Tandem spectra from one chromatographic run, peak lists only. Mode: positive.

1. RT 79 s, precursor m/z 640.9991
**above 50% of base peak** 602.0195
**15-50%** 603.0285, 562.0021, 542.9979
**below 15%** 478.0000, 519.2363, 533.7301, 393.9766, 326.0724, 455.5099, 622.0700, 319.0026, 599.9432, 395.0122, 256.8864, 393.8541, 448.3640, 344.9095

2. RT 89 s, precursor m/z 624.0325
**above 50% of base peak** 622.0283
**below 15%** 540.0045, 477.9887, 558.0145, 393.9706, 475.9920, 455.9845, 624.0302, 541.0074

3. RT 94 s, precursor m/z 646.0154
**above 50% of base peak** 644.0095
**15-50%** 622.0056
**below 15%** 185.0988, 492.9218, 427.4997, 623.0186, 303.3391, 602.0222, 525.4405, 225.9874, 274.9742, 540.5150, 273.0995, 323.9914, 465.0786, 599.0906, 556.9717, 232.9696

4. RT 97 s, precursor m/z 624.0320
**above 50% of base peak** 622.0278
**below 15%** 540.0049, 477.9886, 558.0132, 624.0299, 393.9697, 455.9866, 413.9755

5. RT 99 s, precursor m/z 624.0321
**above 50% of base peak** 622.0284
**below 15%** 540.0065, 477.9888, 558.0135, 393.9701, 475.9911, 624.0316, 455.9864

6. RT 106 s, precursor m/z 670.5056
**above 50% of base peak** 622.0270
**15-50%** 623.0271, 540.0001
**below 15%** 624.0163, 602.0339, 541.0066, 469.1220, 513.8315, 364.1353, 351.9743, 464.1951, 478.4225, 427.9692, 290.9145, 311.9473, 444.5251, 410.1981, 529.8249

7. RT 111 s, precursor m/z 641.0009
**above 50% of base peak** 602.0242
**15-50%** 537.9977, 393.9784, 583.0236, 581.9928, 640.9992, 372.9954, 604.0256, 562.0153, 302.0027, 452.1140, 603.0344, 136.0593, 541.0010, 453.9695, 274.8180
**below 15%** 409.9645, 562.0606

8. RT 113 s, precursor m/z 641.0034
**above 50% of base peak** 602.0173
**15-50%** 603.0286, 540.0011, 617.9521, 582.0242, 585.6540, 305.9862, 456.4577
**below 15%** 622.0184, 237.1192, 354.9313, 551.1021, 289.9850, 387.2389, 424.8621, 370.9495, 537.9903, 305.1220

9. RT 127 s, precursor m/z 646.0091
**above 50% of base peak** 644.0106
**below 15%** 458.8230, 482.8336, 252.1398, 507.4585, 508.9705, 136.0592, 540.0524, 221.1162, 152.0503, 398.9697, 214.9130, 193.9924, 313.9927, 320.9464, 432.3773, 585.2012, 232.9331

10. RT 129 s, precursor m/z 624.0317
**above 50% of base peak** 622.0281
**below 15%** 540.0049, 558.0146, 477.9885, 624.0338, 475.9930, 393.9695, 455.9853

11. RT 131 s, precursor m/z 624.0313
**above 50% of base peak** 622.0275
**below 15%** 540.0041, 558.0157, 477.9865, 624.0320, 475.9930, 393.9688

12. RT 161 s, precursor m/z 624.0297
**above 50% of base peak** 622.0281
**below 15%** 540.0054, 477.9869, 558.0135, 475.9917, 624.0322, 393.9693, 413.9757, 455.9867, 331.9521

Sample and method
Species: Mus musculus
Instrument: maXis
Preparation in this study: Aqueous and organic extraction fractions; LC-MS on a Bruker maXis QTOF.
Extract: aqueous
Dataset: Mouse dataset
Keywords: Mouse
